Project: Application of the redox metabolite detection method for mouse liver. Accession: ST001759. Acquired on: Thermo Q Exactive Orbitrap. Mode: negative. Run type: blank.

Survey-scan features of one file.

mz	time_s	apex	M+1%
224.060	676	6.4e4	-
344.979	676	3.5e4	-
233.191	676	3.4e4	-
145.087	676	3.4e4	-
280.983	676	3.4e4	-
197.082	676	2.6e4	-
244.985	676	2.4e4	-
143.035	676	2.2e4	-
494.258	676	2.2e4	-
239.202	676	2.2e4	-
281.143	676	2.1e4	-
322.863	676	2.0e4	-
290.987	676	1.8e4	-
233.924	676	1.6e4	-
235.953	678	2.7e4	-
203.056	678	2.1e4	-
116.035	678	1.9e4	-
169.098	678	1.9e4	-
86.025	678	1.8e4	-
170.997	678	1.7e4	-
297.883	680	3.6e4	-
255.901	680	2.6e4	-
139.007	680	2.4e4	-
123.009	680	2.3e4	-
335.017	680	2.2e4	-
134.961	680	2.0e4	-
272.883	680	1.9e4	-
166.040	680	1.9e4	-
114.936	680	1.9e4	-
90.028	680	1.9e4	-
138.056	680	1.8e4	-
365.994	680	1.7e4	-
179.035	680	1.6e4	-
198.004	682	2.4e4	-
153.031	682	1.7e4	-
162.031	682	1.7e4	-
140.035	682	1.6e4	-
116.072	685	2.6e4	-
124.040	685	2.1e4	-
120.972	685	2.1e4	-
108.045	685	2.0e4	-
162.020	685	1.9e4	-
125.024	685	1.8e4	-
172.106	685	1.7e4	-
298.913	687	2.9e4	-
97.029	687	2.3e4	-
94.030	687	1.7e4	-
100.040	689	2.4e4	-
294.135	689	2.2e4	-
93.018	689	2.1e4	-
169.135	689	1.9e4	-
183.139	689	1.8e4	-
126.092	689	1.8e4	-
149.024	689	1.6e4	-
213.143	691	2.3e4	-
172.970	691	2.2e4	-
162.092	691	1.8e4	-
155.947	691	1.7e4	-
297.244	691	1.6e4	-
150.938	693	2.7e4	-
172.917	693	2.3e4	-
206.163	693	2.0e4	-
236.912	693	2.0e4	-
306.859	693	1.7e4	-
165.056	696	1.6e4	-
267.144	698	3.7e4	-
191.108	698	2.1e4	-
119.050	698	2.0e4	-
281.143	698	1.9e4	-
476.248	698	1.9e4	-
410.825	698	1.8e4	-
460.253	698	1.7e4	-
138.942	700	1.9e4	-
197.118	700	1.6e4	-
346.878	700	1.6e4	-
207.139	702	2.5e4	-
148.962	702	2.4e4	-
103.999	702	1.6e4	-
188.954	704	2.0e4	-
322.863	704	2.0e4	-
93.019	707	3.3e4	-
231.006	707	2.7e4	-
255.901	707	2.5e4	-
143.035	707	2.5e4	-
213.143	707	2.1e4	-
220.936	707	2.0e4	-
173.046	707	2.0e4	-
125.900	707	1.8e4	-
397.964	707	1.7e4	-
99.009	709	6.8e4	-
198.004	709	2.3e4	-
201.077	709	2.3e4	-
183.139	709	2.1e4	-
153.056	709	1.6e4	-
624.971	710	4.2e4	-
364.991	711	8.0e4	-
96.978	711	7.4e4	-
478.263	711	5.0e4	29
279.127	711	3.5e4	-
257.981	711	3.2e4	-
201.982	711	3.0e4	-
294.180	711	2.6e4	-
281.143	711	2.2e4	-
253.144	711	1.8e4	-
396.972	711	1.6e4	-
75.045	713	2.6e4	-
149.010	713	2.3e4	-
120.045	713	1.9e4	-
164.939	713	1.9e4	-
213.150	713	1.9e4	-
126.020	713	1.8e4	-
247.170	713	1.8e4	-
474.232	713	1.8e4	-
140.035	713	1.7e4	-
206.163	713	1.7e4	-
494.258	714	3.8e4	-
207.012	715	3.0e4	-
123.045	715	2.4e4	-
324.854	715	2.2e4	-
221.155	715	2.0e4	-
155.947	715	2.0e4	-
236.912	715	1.9e4	-
205.025	715	1.8e4	-
156.955	715	1.7e4	-
425.985	715	1.7e4	-
139.015	718	1.9e4	-
364.847	718	1.6e4	-
163.040	720	2.9e4	-
182.989	720	2.2e4	-
116.072	720	2.0e4	-
166.051	720	1.9e4	-
211.145	720	1.7e4	-
179.035	720	1.6e4	-
192.910	722	4.4e4	-
152.918	722	4.1e4	-
258.882	722	4.0e4	-
264.899	722	3.0e4	-
167.108	722	2.5e4	-
83.014	722	2.4e4	-
166.041	722	2.3e4	-
247.170	722	2.2e4	-
216.909	722	2.2e4	-
86.025	722	1.9e4	-
134.924	722	1.6e4	-
260.873	722	1.6e4	-
197.155	724	2.2e4	-
162.020	724	2.1e4	-
181.087	724	1.9e4	-
152.044	724	1.9e4	-
244.985	724	1.7e4	-
197.082	724	1.7e4	-
175.025	724	1.6e4	-
119.050	724	1.6e4	-
196.011	724	1.6e4	-
234.921	724	1.6e4	-
306.985	725	8.9e4	-
364.991	725	6.4e4	24
224.060	725	5.6e4	-
510.253	725	4.8e4	-
497.277	725	4.2e4	-
494.258	725	3.6e4	-
257.981	725	3.4e4	-
279.127	725	3.1e4	-
530.279	725	2.5e4	-
296.617	725	2.1e4	-
281.143	725	1.6e4	-
165.031	726	2.2e4	-
242.873	726	2.1e4	-
192.103	726	2.0e4	-
181.026	726	1.9e4	-
410.825	728	2.0e4	-
126.020	728	1.6e4	-
96.977	733	6.9e4	-
99.009	733	6.8e4	-
255.900	733	2.6e4	-
92.025	733	2.2e4	-
196.936	733	1.9e4	-
233.924	733	1.7e4	-
173.045	733	1.7e4	-
124.040	735	2.4e4	-
112.999	735	1.9e4	-
172.106	735	1.6e4	-
223.134	737	3.5e4	-
213.150	737	2.7e4	-
107.934	737	2.4e4	-
168.949	737	1.9e4	-
154.960	737	1.8e4	-
120.972	737	1.6e4	-
235.904	739	2.0e4	-
236.870	739	1.6e4	-
149.061	742	2.8e4	-
143.035	742	2.1e4	-
167.108	742	2.0e4	-
304.918	742	1.8e4	-
221.155	742	1.6e4	-
295.885	744	5.7e4	-
110.976	744	2.3e4	-
138.056	744	1.8e4	-
166.051	744	1.6e4	-
224.060	746	7.9e4	-
